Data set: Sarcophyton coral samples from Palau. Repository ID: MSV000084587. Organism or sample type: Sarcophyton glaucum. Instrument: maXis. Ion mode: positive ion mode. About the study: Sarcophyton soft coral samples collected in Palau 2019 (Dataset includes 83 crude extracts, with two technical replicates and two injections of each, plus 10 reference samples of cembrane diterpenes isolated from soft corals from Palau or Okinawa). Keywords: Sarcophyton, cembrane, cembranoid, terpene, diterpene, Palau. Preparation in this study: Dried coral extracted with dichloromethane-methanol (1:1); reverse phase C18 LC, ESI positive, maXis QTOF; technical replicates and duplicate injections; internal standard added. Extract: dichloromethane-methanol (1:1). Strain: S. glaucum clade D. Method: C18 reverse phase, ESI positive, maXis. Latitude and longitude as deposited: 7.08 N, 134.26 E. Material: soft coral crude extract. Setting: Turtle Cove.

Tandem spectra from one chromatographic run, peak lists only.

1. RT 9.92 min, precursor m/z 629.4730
85.0001 57
264.2547 59
327.2191 110
339.1825 70
341.1930 69
371.2110 195
373.2254 179
502.4975 45
569.4144 50
626.4479 325
626.5347 574
627.4574 857
627.5388 352
629.4713 999

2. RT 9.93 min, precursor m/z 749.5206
184.0545 21
239.2212 7
313.2620 20
428.3683 40
429.3708 14
493.2734 55
494.2801 16
497.3055 148
498.3085 41
499.3131 8
746.5756 21
747.5686 14
749.5200 999

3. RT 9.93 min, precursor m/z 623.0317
331.9465 64
351.9515 68
353.9461 53
393.9636 173
413.9716 90
415.9670 93
455.9825 160
475.9915 171
477.9863 310
540.0043 787
541.0095 86
558.0157 280
621.4522 54
623.0319 999

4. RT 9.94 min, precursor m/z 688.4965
169.9752 49
368.2481 339
369.2503 74
432.2492 999
433.2505 272
434.2507 84
624.4976 129
625.4960 100
685.5057 286
686.0074 91
686.4598 57
686.5114 146
686.5697 53
688.4974 604

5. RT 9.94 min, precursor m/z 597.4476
339.1825 155
341.2006 156
342.1990 45
343.2141 54
595.4324 999
597.4468 804

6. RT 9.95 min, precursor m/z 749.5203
184.0537 9
239.2215 9
313.2625 20
428.3680 27
429.3714 9
475.3219 8
493.2737 74
494.2777 19
497.3056 179
498.3092 45
499.3130 8
746.5698 9
749.5206 999

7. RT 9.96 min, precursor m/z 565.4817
95.0567 59
109.0745 40
217.1795 58
235.1920 44
239.2225 69
309.2314 186
310.2328 40
313.2628 999
314.2660 168
547.4708 73

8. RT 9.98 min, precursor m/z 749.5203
184.0539 39
239.2224 8
313.2634 27
428.3680 67
429.3701 21
475.3176 8
493.2724 84
494.2776 21
497.3043 165
498.3085 42
499.3117 12
746.5625 33
747.5559 22
749.5206 999

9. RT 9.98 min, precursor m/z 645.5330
264.2548 792
265.2576 159
280.2507 346
299.1888 131
317.1998 420
339.1838 220
502.4953 955
503.4982 351
518.4910 117
520.5052 999
521.5096 436
642.4795 501
643.4357 424
643.4734 232

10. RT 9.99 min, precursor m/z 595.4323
161.0749 7
283.1533 6
335.2451 7
339.1825 56
340.1866 15
341.1987 17
343.2107 7
577.4207 22
578.4253 8
579.4284 7
592.4051 20
592.6750 6
593.4187 25
595.4323 999

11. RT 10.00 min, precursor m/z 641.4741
264.2555 135
280.2509 54
317.1996 66
339.1816 32
355.1806 33
383.2127 30
385.2266 64
502.4957 179
518.4896 34
520.5063 177
581.4535 109
582.4570 47
639.4600 87
641.4749 999

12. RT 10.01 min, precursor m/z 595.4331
161.0748 9
283.1538 13
321.1718 10
335.2467 6
337.1686 7
339.1843 51
340.1867 12
341.1982 14
577.4194 20
578.4242 8
579.4319 5
592.4219 6
593.4241 13
595.4326 999

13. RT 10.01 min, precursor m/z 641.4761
264.2551 134
280.2504 53
355.1792 81
383.2127 50
385.2272 41
500.4796 30
502.4949 197
503.4991 37
520.5048 178
581.4535 116
582.4606 45
638.5328 31
639.4616 124
641.4757 999

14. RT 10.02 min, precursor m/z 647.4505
264.2553 439
265.2592 93
280.2512 181
502.4947 561
503.4984 202
504.5002 45
520.5060 610
521.5092 224
535.3234 145
536.3281 46
537.3326 44
644.4897 66
645.4988 86
647.4507 999

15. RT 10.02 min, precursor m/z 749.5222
104.0801 66
184.0543 174
251.0783 103
428.3674 471
429.3709 102
474.1833 96
493.2715 66
497.3055 140
498.3122 64
612.4959 165
746.5635 263
747.5060 334
747.5554 171
749.5204 999

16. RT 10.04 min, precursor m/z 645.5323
262.2398 82
264.2553 688
265.2587 158
280.2519 319
423.1911 82
500.4801 89
502.4948 999
503.4963 365
518.4888 105
520.5060 998
521.5078 380
535.3221 225
642.4800 670
643.4878 467

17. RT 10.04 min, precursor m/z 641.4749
264.2551 177
280.2505 80
355.1788 328
356.1826 46
383.2126 39
385.2265 135
386.2303 57
502.4956 237
518.4889 48
520.5066 199
581.4514 55
638.5328 64
639.4579 232
641.4757 999

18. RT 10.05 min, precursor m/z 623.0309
289.9347 74
331.9454 83
393.9609 158
413.9708 90
455.9801 166
475.9902 136
477.9839 299
540.0049 812
541.0094 86
558.0154 244
561.4262 74
620.4665 74
621.4517 144
623.0321 999

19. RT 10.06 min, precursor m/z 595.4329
161.0762 6
337.1657 14
338.1698 6
339.1830 36
340.1841 12
341.1984 24
343.2144 14
577.4271 6
592.4078 16
592.4722 13
592.6796 17
593.4184 66
593.6749 11
595.4326 999

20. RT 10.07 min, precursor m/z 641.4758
264.2554 149
280.2513 57
385.2279 209
386.2336 64
502.4955 208
518.4892 34
520.5065 199
521.5082 31
579.4382 42
581.4507 31
638.5344 35
639.4598 81
639.5357 34
641.4769 999

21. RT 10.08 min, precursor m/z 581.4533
107.0585 162
133.0776 99
147.0954 80
159.0956 122
197.1151 75
211.1319 77
267.1967 166
284.2233 77
325.2034 999
326.2077 300
327.2165 136
578.4433 98
579.4383 299
581.4529 952

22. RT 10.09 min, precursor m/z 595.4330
107.0594 7
189.1047 7
317.1977 13
337.1688 12
339.1841 23
340.1893 9
341.1995 34
343.2157 10
551.4090 7
592.4324 9
592.4780 14
592.6731 17
593.4171 50
595.4327 999

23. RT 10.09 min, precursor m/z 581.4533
107.0591 154
119.0605 43
133.0776 43
159.0948 71
211.1313 46
267.1973 78
325.2034 999
326.2075 220
327.2142 53
578.4438 123
579.4391 154
581.4520 727

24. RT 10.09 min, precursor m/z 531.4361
111.0906 8
123.0932 9
159.0947 7
164.1254 7
273.1748 9
389.2961 15
390.3015 13
405.3270 11
407.3048 35
408.3080 7
528.4062 64
529.2631 9
529.4211 105
531.4360 999

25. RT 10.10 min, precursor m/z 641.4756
264.2551 201
280.2503 75
357.2311 222
385.2278 381
386.2305 80
502.4954 234
520.5065 250
535.4476 191
536.4492 77
579.4371 372
580.4405 123
581.4496 114
639.4598 300
641.4756 999

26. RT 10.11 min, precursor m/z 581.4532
107.0588 171
119.0600 47
133.0766 64
147.0942 48
159.0953 58
267.1972 65
325.2036 999
326.2069 218
578.4462 261
579.4428 175
581.4534 593

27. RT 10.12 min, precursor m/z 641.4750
264.2545 143
280.2515 73
341.2340 70
357.2321 223
385.2276 450
386.2314 110
502.4949 189
520.5055 180
535.4461 103
579.4359 215
580.4426 66
581.4518 135
639.4623 220
641.4749 999

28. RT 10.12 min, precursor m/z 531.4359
175.0872 10
389.2926 23
390.3017 16
407.3067 16
528.4256 31
529.4175 242
529.4977 12
531.4357 999

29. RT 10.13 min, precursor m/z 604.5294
107.0582 156
121.0775 159
133.0770 178
147.0935 323
161.1115 170
175.0922 160
197.1122 157
211.1301 351
267.1965 530
285.2112 229
345.2318 306
601.4788 999
601.5577 148
602.4819 579

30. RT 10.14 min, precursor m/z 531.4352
528.4119 48
529.4197 663
531.4357 999

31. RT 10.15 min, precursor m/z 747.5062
104.0799 97
184.0537 439
205.0676 102
251.0772 439
269.0886 115
361.2663 270
428.3676 399
429.3717 130
632.4138 85
684.5213 109
687.4828 84
744.5427 999
745.5463 620
747.5068 897

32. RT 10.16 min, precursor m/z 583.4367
133.0767 41
325.2032 681
326.2075 158
327.2188 110
580.4402 161
581.4513 999
583.4346 659

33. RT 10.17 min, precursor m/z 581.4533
133.0754 43
267.1967 48
307.1926 50
323.1876 83
325.2036 862
326.2081 167
327.2178 101
578.4431 166
579.4370 999
581.4507 994

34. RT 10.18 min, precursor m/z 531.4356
147.0975 18
262.2388 32
528.4119 38
529.4197 454
531.4355 999

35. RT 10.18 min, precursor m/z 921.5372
583.2054 76
625.2216 999
626.2244 435
627.2205 383
628.2263 105
642.2270 155
643.2328 802
644.2325 346
645.2321 325
646.2327 68
754.5627 53
903.5206 115
904.5317 86
921.5424 284

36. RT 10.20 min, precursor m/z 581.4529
307.1935 47
323.1872 68
325.2027 905
326.2077 212
327.2174 77
578.4308 80
579.4366 708
581.4519 999

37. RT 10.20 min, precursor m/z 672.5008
352.2527 253
353.2568 68
416.2528 999
417.2556 262
418.2534 49
608.5025 45
669.5294 60
670.5695 43
672.5007 256

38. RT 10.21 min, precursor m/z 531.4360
94.0352 22
250.2370 38
262.2394 456
280.2496 120
528.4158 35
529.4198 344
531.4356 999

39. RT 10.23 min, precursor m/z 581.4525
145.0788 22
262.2380 57
322.1754 30
323.1874 83
324.1899 37
325.2047 143
326.2052 42
327.2195 143
328.2204 24
578.4253 460
579.3569 24
579.4343 529
581.4527 999

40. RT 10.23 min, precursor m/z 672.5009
352.2519 285
353.2558 80
416.2530 999
417.2560 286
418.2548 71
608.5012 69
672.5004 334

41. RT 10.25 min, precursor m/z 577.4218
321.1727 102
322.1760 24
323.1863 19
325.2041 5
339.1831 25
340.1852 8
575.4208 14
577.4214 999

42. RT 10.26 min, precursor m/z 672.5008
218.1360 42
352.2522 377
353.2559 113
416.2534 999
417.2574 278
418.2535 83
608.5020 135
609.5039 67
672.5008 605

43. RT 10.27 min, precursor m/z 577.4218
321.1722 115
322.1750 27
323.1861 11
339.1842 28
340.1870 7
577.4216 999

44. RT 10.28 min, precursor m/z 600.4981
133.0771 259
145.0786 243
159.0955 223
161.1109 272
173.1129 234
177.0707 220
217.1059 261
225.1465 231
253.1807 689
281.1778 765
299.1888 999
300.1922 227
597.4470 414
598.4653 306

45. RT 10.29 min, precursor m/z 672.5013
218.1354 36
284.1869 35
352.2523 497
353.2551 132
416.2527 798
417.2559 218
418.2552 56
608.5004 255
609.5046 116
672.5004 999

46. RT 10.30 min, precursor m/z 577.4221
196.0751 12
321.1720 133
322.1763 32
323.1887 17
339.1835 27
340.1889 7
574.4516 7
575.4543 14
577.4213 999

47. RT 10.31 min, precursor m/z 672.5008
352.2522 419
353.2552 120
354.2647 53
416.2530 999
417.2561 262
418.2549 64
608.5019 206
609.5034 106
669.5214 44
670.5013 75
672.5007 850

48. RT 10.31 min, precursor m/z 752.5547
203.1622 130
294.3046 80
307.2906 121
313.2631 84
361.2649 999
362.2673 240
392.2852 261
393.2875 77
495.2910 293
496.2945 78
497.3052 680
498.3083 146
611.5388 93
749.5507 95

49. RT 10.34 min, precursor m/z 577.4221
121.0744 13
196.0755 72
321.1735 120
322.1783 20
323.1856 71
325.2053 75
339.1876 30
351.1726 15
463.2982 58
464.3005 21
574.4473 34
574.4780 28
575.4269 291
577.4222 999

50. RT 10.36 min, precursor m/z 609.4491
107.0582 10
224.0761 11
282.2653 10
317.2021 29
339.1874 12
341.1976 11
351.1869 32
353.2014 253
354.2036 49
355.2157 15
606.4446 24
607.3759 15
607.4363 161
609.4489 999

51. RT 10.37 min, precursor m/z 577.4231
321.1755 45
323.1875 41
463.2979 205
464.2995 62
575.4271 999
577.4249 268

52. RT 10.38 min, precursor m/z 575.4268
317.1958 14
317.2328 12
321.1732 43
323.1882 49
351.1725 42
463.2987 271
464.3000 66
465.3087 19
572.4733 24
572.5168 18
573.4482 104
575.4277 999

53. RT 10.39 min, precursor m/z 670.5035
147.9911 127
349.1923 48
383.3565 42
416.2534 97
417.3073 54
419.2321 47
446.2464 84
542.4890 101
558.3763 234
559.3831 62
560.5041 71
667.5145 243
668.5237 154
670.5043 999

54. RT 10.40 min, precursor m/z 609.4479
351.1842 214
352.1877 55
353.1989 87
607.4332 999
609.4441 315

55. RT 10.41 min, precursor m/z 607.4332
119.0600 14
145.0782 14
147.0954 21
159.0956 14
177.0708 19
341.2011 18
351.1834 205
352.1881 42
353.2010 76
354.2044 16
604.4974 21
605.4445 34
605.5105 18
607.4330 999

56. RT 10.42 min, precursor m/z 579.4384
147.0926 17
173.1116 13
320.2492 19
321.1747 22
323.1876 89
324.1918 32
325.2032 80
326.2068 16
327.2173 25
576.4355 28
576.4894 19
577.4224 285
577.4824 47
579.4378 999

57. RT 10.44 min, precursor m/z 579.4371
95.0575 14
107.0597 11
133.0774 12
185.1140 10
262.2390 27
321.1747 15
323.1862 49
324.1901 21
325.2031 50
327.1832 10
576.4155 24
577.4214 160
577.4820 15
579.4368 999

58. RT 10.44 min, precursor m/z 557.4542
145.0778 375
147.0946 331
159.0964 380
183.0985 308
187.1284 279
209.1154 301
223.1326 301
225.1474 345
265.1812 459
266.2715 550
283.1931 399
284.2833 531
538.5177 999
539.5211 335

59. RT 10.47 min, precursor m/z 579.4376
323.1896 53
325.2030 72
339.1839 53
576.4128 61
577.4216 999
579.4359 831

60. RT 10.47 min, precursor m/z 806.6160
184.0532 5
803.6216 9
804.6257 5
806.6151 999

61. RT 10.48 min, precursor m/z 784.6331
259.2279 160
276.2557 999
277.2589 221
294.2676 100
328.3099 189
329.3129 50
424.3716 148
586.5540 341
587.5579 139
588.5691 107
604.5649 205
605.5673 95
766.6215 121
767.6263 77

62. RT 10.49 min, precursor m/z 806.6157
104.0803 6
644.5574 5
803.6188 11
804.6191 8
806.6154 999

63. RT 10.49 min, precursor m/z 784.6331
259.2271 182
276.2555 999
277.2588 199
294.2668 126
328.3100 200
424.3735 119
425.3751 69
586.5538 308
587.5588 167
588.5654 103
604.5640 198
605.5698 80
766.6196 127
767.6244 75

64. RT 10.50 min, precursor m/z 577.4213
95.0571 8
137.1086 8
163.0551 22
189.0717 7
217.1071 6
321.1721 39
322.1743 9
323.1882 9
325.2017 13
339.1826 33
340.1883 8
574.4507 10
575.4116 22
577.4214 999

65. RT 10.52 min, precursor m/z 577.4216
81.0401 8
95.0576 7
135.0582 8
137.1083 13
163.0549 26
321.1720 40
322.1760 8
323.1878 17
325.2041 48
339.1837 39
574.4507 17
575.4216 18
575.4593 10
577.4218 999

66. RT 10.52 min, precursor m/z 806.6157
132.0795 6
499.3398 8
738.5610 13
739.5709 8
803.6100 21
804.6216 14
806.6158 999

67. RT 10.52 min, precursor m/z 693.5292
109.0734 6
224.1822 10
317.2336 11
335.2502 7
339.1841 6
411.2661 47
412.2709 8
436.2824 28
437.2871 7
651.4857 8
690.5457 14
691.4678 15
691.5367 12
693.5291 999

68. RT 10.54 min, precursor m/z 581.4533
323.1876 28
325.2036 158
326.2065 30
327.2160 12
578.4235 28
579.4378 186
581.4521 999

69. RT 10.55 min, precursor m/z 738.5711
184.0557 33
358.3001 242
359.3049 51
407.2743 36
408.2853 36
482.3242 380
483.3243 119
484.3181 33
614.5495 378
615.5524 161
664.5298 51
735.4869 31
735.5406 32
738.5703 999

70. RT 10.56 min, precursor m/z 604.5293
95.0571 371
107.0588 256
119.0595 396
133.0771 380
147.0949 365
187.1295 277
189.1453 363
247.1562 313
303.2218 746
377.2936 255
601.4826 999
601.5497 822
602.4779 688
602.5555 630

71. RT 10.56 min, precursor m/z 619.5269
301.2052 54
363.2795 460
364.2828 100
455.9791 59
475.9856 72
477.9845 100
540.0025 304
557.4543 98
558.0168 123
560.5005 86
563.4476 76
616.4875 71
617.4755 462
619.5269 999

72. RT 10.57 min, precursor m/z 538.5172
252.2541 108
264.2551 999
265.2584 201
282.2670 157

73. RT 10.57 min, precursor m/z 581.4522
323.1887 116
325.2025 91
579.4371 999
581.4510 501

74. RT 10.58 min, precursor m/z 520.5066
252.2544 120
264.2550 999
265.2588 220
282.2668 152
283.2675 49

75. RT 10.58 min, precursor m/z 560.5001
107.0620 9
133.0798 12
135.0940 12
145.0775 25
159.0932 15
303.1816 51
303.2737 12
304.1821 10
542.4718 12
557.2870 10
557.4444 60
558.4566 49
558.5233 31
560.5002 999

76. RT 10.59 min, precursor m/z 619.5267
301.2029 80
361.2261 73
363.2779 370
364.2825 97
393.9642 87
477.9836 103
501.3918 90
540.0043 254
557.4549 376
558.0134 96
558.4553 146
560.4979 95
617.4763 999
619.5265 726

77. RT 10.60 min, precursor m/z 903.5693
503.2420 108
537.2473 209
538.2544 337
539.2579 108
565.2440 318
566.2499 143
581.2748 116
607.2533 182
624.2586 116
625.2656 999
626.2696 421
885.5549 278
886.5596 161
903.5692 909

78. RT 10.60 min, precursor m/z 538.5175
252.2555 88
264.2552 999
265.2581 183
282.2664 158

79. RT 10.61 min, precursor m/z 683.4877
339.2203 69
360.2777 71
383.2480 168
384.2553 48
399.2444 810
400.2455 161
424.2796 186
427.2396 51
616.5267 143
617.5284 80
623.4678 54
680.5273 460
681.5296 286
683.4874 999

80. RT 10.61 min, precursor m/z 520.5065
174.1081 63
252.2532 132
264.2548 999
265.2594 248
268.1922 87
282.2660 177
283.2679 68
347.1661 94
500.4756 81
517.3339 61
517.3687 111
518.3671 70
518.4539 102
520.5024 70

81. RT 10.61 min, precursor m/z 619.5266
363.2795 358
364.2841 91
367.2154 74
413.9701 64
415.9691 58
455.9862 60
475.9895 109
477.9857 116
540.0042 454
557.4437 68
558.0138 179
616.4708 140
617.4756 270
619.5259 999

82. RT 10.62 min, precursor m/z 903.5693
503.2409 131
537.2472 226
538.2546 383
539.2579 100
565.2431 341
566.2475 144
581.2737 127
607.2560 230
608.2548 111
625.2661 999
626.2686 430
885.5601 265
886.5622 146
903.5684 877

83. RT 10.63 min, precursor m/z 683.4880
339.2174 56
360.2794 163
383.2464 157
384.2510 44
399.2437 635
400.2473 138
424.2806 324
425.2826 106
427.2399 52
616.5275 301
617.5292 171
680.5264 999
681.5289 477
683.4870 670

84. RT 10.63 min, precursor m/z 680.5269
339.2208 56
360.2783 178
361.2825 30
362.2945 47
383.2491 74
399.2443 330
400.2465 61
424.2805 348
425.2849 96
616.5275 298
617.5291 128
618.5358 32
623.4650 37
680.5264 999

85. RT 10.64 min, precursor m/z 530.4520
274.2012 664
275.2030 105
530.4517 999

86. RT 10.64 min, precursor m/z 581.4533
121.0764 36
282.2623 36
294.2281 34
323.1871 114
325.2043 239
326.2131 34
327.2186 217
328.2197 47
537.4642 69
578.4330 78
579.3577 51
579.4376 428
579.6605 45
581.4553 999

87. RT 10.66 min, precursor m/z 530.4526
274.2008 730
275.2043 144
530.4512 999

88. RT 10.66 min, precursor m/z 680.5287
360.2783 185
361.2820 49
362.2948 51
399.2479 51
424.2779 376
425.2833 101
545.4882 31
616.5297 331
617.5297 177
618.5389 34
677.4434 48
677.5508 41
678.5153 35
680.5272 999

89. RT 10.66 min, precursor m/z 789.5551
235.0814 23
279.0739 127
297.0831 55
617.4027 45
618.4041 18
674.4641 20
677.4274 50
678.4281 29
729.5322 79
730.5376 50
786.0527 27
786.5895 157
787.5918 100
789.5529 999

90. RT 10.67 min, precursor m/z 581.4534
282.2692 79
294.2333 100
323.1883 158
325.2039 233
326.2046 71
327.2181 493
328.2187 72
515.4459 112
537.4609 155
578.4462 66
579.3450 66
579.4377 525
579.5100 65
581.4526 999

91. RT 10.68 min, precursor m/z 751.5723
93.0422 7
119.0594 9
203.1613 21
269.2116 7
307.2892 13
347.2109 8
361.2654 123
362.2680 30
392.2860 28
469.3118 20
611.5390 10
749.5273 7
749.5811 13
751.5718 999
